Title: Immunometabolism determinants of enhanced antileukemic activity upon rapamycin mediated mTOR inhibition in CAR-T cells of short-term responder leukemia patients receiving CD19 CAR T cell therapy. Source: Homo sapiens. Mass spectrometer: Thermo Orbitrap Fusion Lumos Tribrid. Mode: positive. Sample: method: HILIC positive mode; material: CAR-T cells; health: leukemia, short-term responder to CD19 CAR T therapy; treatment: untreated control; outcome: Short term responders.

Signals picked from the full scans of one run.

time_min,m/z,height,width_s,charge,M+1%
1.21,196.1181,4.0e5,6,-,-
1.21,688.5240,3.1e5,6,-,-
1.22,178.2878,1.4e6,4,-,-
1.22,780.5527,1.4e6,3,1,41
1.22,728.5575,1.4e6,3,-,-
1.22,84.5108,1.3e6,3,-,-
1.22,730.5744,1.2e6,5,1,35
1.22,730.5381,1.1e6,4,1,45
1.22,756.5522,1.0e6,3,1,44
1.22,740.5225,9.7e5,5,1,52
1.22,627.5348,9.6e5,3,1,37
1.22,704.5217,9.5e5,3,-,-
1.22,774.5429,8.4e5,3,1,63
1.22,124.9998,7.9e5,2,-,-
1.22,385.2738,7.8e5,3,-,-
1.22,84.6207,7.6e5,3,-,-
1.22,742.5743,6.6e5,3,-,-
1.22,790.5375,6.6e5,4,-,-
1.22,361.2738,6.2e5,5,-,-
1.22,87.6253,5.8e5,3,-,-
1.22,81.6187,5.4e5,3,-,-
1.22,87.6239,5.1e5,3,-,-
1.22,364.2612,5.0e5,4,-,-
1.22,81.6200,5.0e5,3,-,-
1.22,700.5720,5.0e5,3,-,-
1.22,84.6223,4.8e5,4,-,-
1.22,716.5232,4.6e5,4,-,-
1.22,700.5281,4.4e5,3,-,-
1.22,682.5618,3.9e5,2,-,-
1.23,605.5505,1.3e6,4,-,-
1.23,209.1383,1.2e6,10,-,-
1.23,704.5581,1.1e6,3,1,45
1.23,742.5370,7.6e5,4,-,-
1.23,484.2822,5.5e5,3,-,-
1.23,690.5100,4.3e5,3,-,-
1.23,223.1178,4.3e5,7,-,-
1.23,81.3947,3.8e5,4,-,-
1.23,226.1651,3.8e5,11,-,-
1.23,82.9561,3.1e5,4,-,-
1.24,368.4250,1.2e6,4,1,35
1.24,603.5353,9.1e5,5,1,60
1.24,664.5277,8.5e5,4,-,-
1.25,360.3623,8.6e5,5,-,-
1.25,818.6395,7.7e5,5,1,40
1.25,678.5070,7.2e5,4,-,-
1.25,846.6691,5.2e5,4,-,-
1.25,729.5618,3.1e5,4,-,-
1.26,400.3785,9.9e5,3,-,-
1.26,356.3522,8.3e5,3,-,-
1.26,304.3002,6.2e5,5,-,-
1.26,312.3626,5.2e5,4,-,-
1.26,388.2542,4.3e5,6,-,-
1.26,279.2068,2.8e5,3,-,-
1.26,181.1053,2.6e5,5,-,-
1.26,564.3586,2.4e5,3,-,-
1.27,242.2844,7.6e5,5,-,-
1.27,284.3313,5.7e5,5,-,-
1.27,119.0855,3.2e5,14,-,-
1.28,473.2644,1.4e6,4,1,30
1.28,445.2463,1.1e6,3,-,-
1.28,290.2692,8.2e5,5,-,-
1.28,811.6688,8.1e5,5,1,64
1.28,372.3471,8.1e5,3,1,28
1.28,695.3582,4.8e5,4,1,52
1.28,157.1699,4.5e5,7,-,-
1.28,230.2481,4.4e5,7,-,-
1.28,785.6526,4.0e5,6,1,41
1.28,272.2585,3.3e5,3,-,-
1.28,638.3086,3.2e5,7,-,-
1.28,412.3211,3.1e5,4,-,-
1.28,258.2792,3.0e5,3,-,-
1.28,181.0334,2.5e5,6,-,-
1.28,218.2115,1.8e5,6,-,-
1.28,167.1543,1.8e5,8,-,-
1.28,437.1936,1.7e5,3,-,-
1.28,164.0068,1.7e5,8,-,-
1.28,78.3989,1.5e5,3,-,-
1.28,90.4093,1.4e5,3,-,-
1.29,97.0760,7.5e5,5,-,-
1.29,274.2742,7.5e5,6,-,-
1.29,277.1911,5.8e5,11,-,-
1.29,179.0353,5.4e5,8,-,-
1.29,733.6202,4.2e5,6,-,-
1.29,118.1226,4.0e5,7,-,-
1.29,300.2020,3.9e5,10,-,-
1.29,344.2279,3.9e5,9,-,-
1.29,162.0087,3.4e5,15,-,-
1.29,283.1752,2.8e5,9,-,-
1.29,655.3352,2.7e5,6,-,-
1.29,241.1843,2.4e5,2,-,-
1.29,203.0081,2.3e5,7,-,-
1.29,75.0997,2.2e5,8,-,-
1.29,416.2857,2.1e5,6,-,-
1.29,115.1229,1.9e5,7,-,-
1.29,179.0914,1.9e5,5,-,-
1.30,731.6061,1.1e6,5,1,33
1.30,677.5579,5.5e5,4,1,36
1.30,759.6363,2.9e5,5,-,-
1.30,224.1759,2.5e5,10,-,-
1.30,86.0964,2.1e5,9,-,-
1.30,246.2428,1.6e5,6,-,-
1.30,179.1279,1.5e5,3,-,-
1.30,358.2437,1.4e5,6,-,-
1.30,113.0709,1.4e5,20,-,-
1.31,787.6683,1.1e6,5,1,35
1.31,254.2479,8.5e5,4,1,20
1.31,78.1747,7.7e5,4,-,-
1.31,689.5592,7.6e5,4,1,44
1.31,156.1131,7.4e5,20,-,-
1.31,717.5903,7.0e5,4,-,-
1.31,729.5910,3.7e5,3,-,-
1.31,78.1762,3.3e5,5,-,-
1.31,799.6685,3.0e5,5,-,-
1.31,103.0753,2.6e5,6,-,-
1.31,78.2863,2.6e5,5,-,-
1.31,708.5992,1.8e5,4,-,-
1.31,120.0808,1.3e5,23,-,-
1.31,172.1696,1.2e5,17,-,-
1.32,675.5434,1.2e6,5,1,36
1.32,316.3211,1.0e6,5,1,22
1.32,214.2530,4.8e5,6,-,-
1.32,200.2373,3.9e5,10,-,-
1.32,358.3679,3.8e5,4,-,-
1.32,789.6808,3.3e5,5,-,-
1.32,402.3579,2.4e5,7,-,-
1.32,109.0760,2.0e5,6,-,-
1.32,153.1386,2.0e5,9,-,-
1.32,197.1284,2.0e5,6,-,-
1.32,177.1386,1.8e5,9,-,-
1.32,87.0440,1.8e5,9,-,-
1.32,200.2009,1.5e5,4,-,-
1.32,372.2589,1.5e5,5,-,-
1.32,180.1020,1.4e5,6,-,-
1.33,165.1122,1.0e6,10,-,-
1.33,198.0526,8.7e5,12,-,-
1.33,239.1491,6.7e5,38,-,-
1.33,339.1845,2.9e5,3,-,-
1.33,330.3368,2.7e5,4,-,-
1.33,88.0757,2.5e5,20,-,-
1.33,243.0194,2.0e5,7,-,-
1.33,123.0916,1.9e5,8,-,-
1.33,353.1453,1.8e5,5,-,-
1.33,431.3925,1.7e5,5,-,-
1.33,337.1426,1.6e5,16,-,-
1.33,186.9931,1.5e5,9,-,-
1.33,195.1855,1.4e5,7,-,-
1.33,302.3057,1.3e5,7,-,-
1.33,610.1836,1.2e5,4,-,-
1.33,79.0416,1.2e5,5,-,-
1.34,288.2899,1.5e6,6,1,19
1.34,121.9661,8.4e5,3,-,-
1.34,172.1332,5.0e5,9,-,-
1.34,219.1129,3.8e5,7,-,-
1.34,191.1543,3.2e5,20,-,-
1.34,108.0807,2.3e5,10,-,-
1.34,210.1600,2.0e5,6,-,-
1.34,142.1227,1.9e5,24,-,-
1.34,182.9983,1.7e5,6,-,-
1.34,536.1654,1.5e5,18,-,-
1.34,183.1491,1.2e5,6,-,-
1.35,196.1444,3.9e5,9,-,-
1.35,111.0916,3.0e5,21,-,-
1.35,146.1175,1.9e5,7,-,-
1.35,702.2128,1.7e5,52,-,-
1.35,174.1489,1.6e5,8,-,-
1.35,157.9746,1.6e5,5,-,-
1.35,226.2168,1.4e5,4,-,-
1.35,205.1699,1.3e5,20,-,-
1.35,154.0863,1.3e5,14,-,-
1.35,402.2696,1.2e5,5,-,-
1.36,202.0863,1.9e5,7,-,-
1.36,182.0294,1.4e5,10,-,-
1.37,121.9661,1.4e6,2,-,-
1.37,184.1083,1.5e5,5,-,-
1.38,79.0211,8.8e5,2,-,-
1.38,102.1305,3.4e5,9,-,-
1.38,125.0903,2.5e5,15,-,-
1.39,74.0600,5.3e5,11,-,-
1.39,190.1439,3.2e5,10,-,-
1.39,526.4312,1.9e5,27,-,-
1.39,196.0968,1.2e5,16,-,-
1.40,433.3523,1.8e5,5,-,-
1.40,445.1200,1.4e5,31,-,-
1.41,147.9836,1.2e6,66,-,-
1.41,415.3420,8.1e5,5,-,-
1.41,105.9535,8.1e5,13,-,-
1.41,123.9643,8.0e5,11,-,-
1.41,144.9881,4.9e5,7,-,-
1.41,144.9754,3.5e5,5,-,-
1.41,455.3346,2.0e5,8,-,-
1.42,450.3790,4.8e5,5,1,29
1.43,387.3108,2.1e5,5,-,-
1.43,416.3521,1.7e5,6,-,-
1.43,221.1174,1.2e5,8,-,-
1.44,355.0699,5.1e5,107,-,-
1.44,394.3529,1.7e5,9,-,-
1.44,430.2802,1.6e5,6,-,-
1.44,211.9973,1.6e5,5,-,-
1.44,556.4418,1.5e5,14,-,-
1.45,413.2537,2.9e5,5,-,-
